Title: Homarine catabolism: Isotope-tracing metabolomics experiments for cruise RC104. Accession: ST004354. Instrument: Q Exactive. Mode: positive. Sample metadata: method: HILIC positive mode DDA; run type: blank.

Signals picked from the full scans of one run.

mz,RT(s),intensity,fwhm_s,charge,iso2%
234.1851,632,8.4e3,12,-,-
549.0642,634,3.3e4,33,-,-
389.0558,634,3.1e4,37,-,-
95.0495,634,2.7e4,25,-,-
232.0436,634,2.0e4,56,-,-
714.0274,634,1.9e4,68,-,-
71.0377,634,1.9e4,58,-,-
86.0799,634,1.8e4,64,-,-
230.0465,634,1.6e4,49,-,-
242.2224,634,1.3e4,33,-,-
869.0793,634,1.1e4,25,-,-
357.5110,634,7.9e3,13,-,-
174.9879,635,3.5e4,71,-,-
184.9673,635,3.2e4,63,-,-
157.9872,635,1.6e4,72,-,-
186.9645,635,1.5e4,44,-,-
760.0271,635,1.4e4,55,-,-
199.0073,635,1.4e4,66,-,-
817.0749,635,1.4e4,24,-,-
157.1698,635,1.3e4,34,-,-
212.0738,635,1.2e4,84,-,-
90.0611,635,1.2e4,69,-,-
602.0167,635,1.2e4,35,-,-
361.5052,635,8.3e3,25,-,-
144.0654,635,8.3e3,17,-,-
111.5410,635,7.6e3,12,-,-
80.9484,635,7.4e3,16,-,-
182.9702,636,3.2e4,62,-,-
360.5066,636,1.9e4,13,-,-
234.9893,636,1.8e4,49,-,-
206.9870,636,1.4e4,63,-,-
141.0667,636,1.2e4,36,-,-
823.0660,636,1.2e4,38,-,-
211.9777,636,1.2e4,20,-,-
762.0241,636,1.1e4,49,-,-
600.0194,638,1.9e4,33,-,-
743.0943,638,1.8e4,33,-,-
366.4984,638,1.6e4,25,-,-
603.0151,638,9.0e3,15,-,-
501.0031,640,1.0e4,12,-,-
118.1228,640,9.4e3,9,-,-
88.1125,640,8.9e3,36,-,-
135.1015,640,8.7e3,28,-,-
171.9943,642,2.7e4,64,-,-
188.9681,642,1.3e4,72,-,-
117.9906,642,1.3e4,25,-,-
132.9840,642,9.0e3,9,-,-
536.1649,642,8.6e3,9,-,-
65.0267,642,7.7e3,7,-,-
105.0904,643,1.6e4,61,-,-
74.0329,643,1.1e4,23,-,-
95.0495,644,2.7e4,9,-,-
97.0400,644,1.4e4,56,-,-
83.0380,644,1.3e4,33,-,-
392.2871,644,1.1e4,104,-,-
761.0263,646,1.3e4,13,-,-
160.9768,646,1.1e4,50,-,-
112.0888,646,1.0e4,16,-,-
290.2686,646,8.4e3,19,-,-
212.0201,647,1.7e4,41,-,-
159.0303,647,1.0e4,148,-,-
288.9404,647,9.4e3,28,-,-
197.0037,647,7.6e3,8,-,-
195.0066,648,1.1e4,70,-,-
817.0741,648,8.8e3,11,-,-
745.0919,648,7.8e3,12,-,-
387.8463,648,7.7e3,8,-,-
179.1622,650,8.5e3,11,-,-
158.0963,650,7.8e3,8,-,-
176.9915,651,2.3e4,56,-,-
292.9269,651,1.3e4,63,-,-
193.1334,651,1.1e4,99,-,-
236.0737,651,1.0e4,26,-,-
183.0296,651,1.0e4,39,-,-
181.1626,651,8.1e3,19,-,-
91.5428,651,7.3e3,21,-,-
197.0100,652,2.2e4,20,-,-
143.1542,652,1.8e4,59,-,-
159.1490,652,1.7e4,12,-,-
368.4953,652,1.4e4,39,-,-
176.1280,652,1.4e4,15,-,-
107.0607,652,9.9e3,13,-,-
106.0421,654,2.2e4,46,-,-
99.5315,654,9.6e3,33,-,-
199.9608,654,9.5e3,8,-,-
305.9001,655,1.2e4,46,-,-
187.1262,655,1.0e4,29,-,-
211.9776,655,9.6e3,16,-,-
115.0589,656,2.4e4,101,-,-
202.0405,656,1.8e4,98,-,-
200.9620,658,3.4e4,42,-,-
80.9484,658,3.3e4,7,-,-
183.9958,658,1.5e4,23,-,-
245.0952,658,1.4e4,65,-,-
343.0052,658,1.1e4,5,-,-
158.1539,658,1.1e4,12,-,-
181.9987,658,1.1e4,17,-,-
202.9592,658,9.9e3,22,-,-
230.0843,658,8.9e3,19,-,-
89.0714,658,8.3e3,37,-,-
117.9546,659,3.2e4,30,-,-
159.0763,659,2.0e4,15,-,-
202.0033,659,1.4e4,64,-,-
303.9094,659,1.2e4,27,-,-
302.9065,659,8.6e3,26,-,-
345.0022,659,8.6e3,21,-,-
113.0347,659,7.7e3,11,-,-
293.9235,660,3.2e4,52,-,-
129.1022,660,2.1e4,52,-,-
185.9871,660,2.0e4,55,-,-
187.9776,660,9.0e3,32,-,-
288.9327,662,1.9e4,68,-,-
174.0104,662,1.6e4,49,-,-
159.9355,662,1.0e4,38,-,-
172.9546,662,9.9e3,20,-,-
161.9870,662,8.8e3,15,-,-
95.0495,663,2.4e4,11,-,-
263.9321,663,2.1e4,40,-,-
99.9802,663,1.9e4,50,-,-
133.9680,663,1.2e4,72,-,-
279.9498,663,1.1e4,37,-,-
130.9802,663,9.6e3,63,-,-
144.0069,663,8.6e3,17,-,-
258.9899,664,1.3e4,42,-,-
260.9868,664,1.2e4,72,-,-
214.0171,664,1.1e4,47,-,-
381.8547,664,9.3e3,18,-,-
290.9296,666,2.9e4,43,-,-
303.9029,666,2.4e4,35,-,-
277.9525,666,2.2e4,33,-,-
260.9526,666,1.2e4,21,-,-
602.0158,666,1.0e4,8,-,-
311.8853,666,9.3e3,15,-,-
98.0716,666,9.3e3,9,-,-
184.1442,666,9.0e3,14,-,-
107.0606,666,7.0e3,14,-,-
383.8517,667,1.7e4,18,-,-
187.9841,667,1.3e4,71,-,-
112.0759,669,2.2e4,58,-,-
305.9066,669,1.7e4,29,-,-
186.1851,669,8.3e3,22,-,-
299.9087,670,2.2e4,34,-,-
250.9064,670,2.0e4,40,-,-
295.9271,670,2.0e4,35,-,-
267.9263,670,1.9e4,19,-,-
275.9553,670,1.9e4,31,-,-
315.8796,670,1.8e4,15,-,-
163.0114,670,1.1e4,29,-,-
203.0432,670,1.1e4,34,-,-
234.9290,670,9.0e3,30,-,-
290.2686,670,8.3e3,19,-,-
269.9300,670,7.5e3,5,-,-
301.9058,671,3.0e4,35,-,-
252.9035,671,2.6e4,38,-,-
160.0177,671,2.5e4,56,-,-
265.9292,671,2.5e4,40,-,-
95.0495,671,2.5e4,7,-,-
385.8489,671,1.8e4,18,-,-
317.8767,671,1.3e4,10,-,-
307.9037,671,1.2e4,22,-,-
83.0378,671,1.1e4,11,-,-
279.9029,671,1.0e4,22,-,-
401.8264,671,1.0e4,26,-,-
234.9733,671,9.8e3,17,-,-
275.9088,671,8.3e3,15,-,-
112.0619,671,7.7e3,8,-,-
210.0582,671,7.2e3,8,-,-
181.1626,671,6.5e3,10,-,-
292.8874,673,1.8e4,14,-,-
313.8824,673,1.7e4,26,-,-
296.8817,673,1.5e4,23,-,-
300.1312,673,1.3e4,22,-,-
217.0073,673,1.3e4,27,-,-
277.9059,673,1.3e4,34,-,-
354.0883,673,1.3e4,46,-,-
254.9006,673,1.2e4,26,-,-
243.0213,673,9.7e3,11,-,-
216.9396,673,6.3e3,10,-,-
294.8846,674,2.8e4,18,-,-
115.0601,674,1.9e4,18,-,-
399.8294,674,1.1e4,20,-,-
240.1421,674,8.4e3,14,-,-
96.0448,674,7.3e3,19,-,-
145.0009,675,2.7e4,39,-,-
242.9866,675,2.3e4,17,-,-
216.9628,675,2.1e4,19,-,-
218.9601,675,1.8e4,17,-,-
261.9838,675,1.4e4,31,-,-
262.9498,675,1.2e4,21,-,-
214.9424,675,1.2e4,22,-,-
274.9532,675,1.2e4,10,-,-
65.0267,675,9.5e3,30,-,-
117.9906,675,8.8e3,18,-,-
273.9667,675,8.4e3,13,-,-
206.1022,675,7.3e3,21,-,-
173.9478,675,5.5e3,10,-,-
286.9763,677,2.1e4,14,-,-
288.9735,677,1.8e4,15,-,-
234.9376,677,1.2e4,18,-,-
180.9988,677,1.1e4,9,-,-
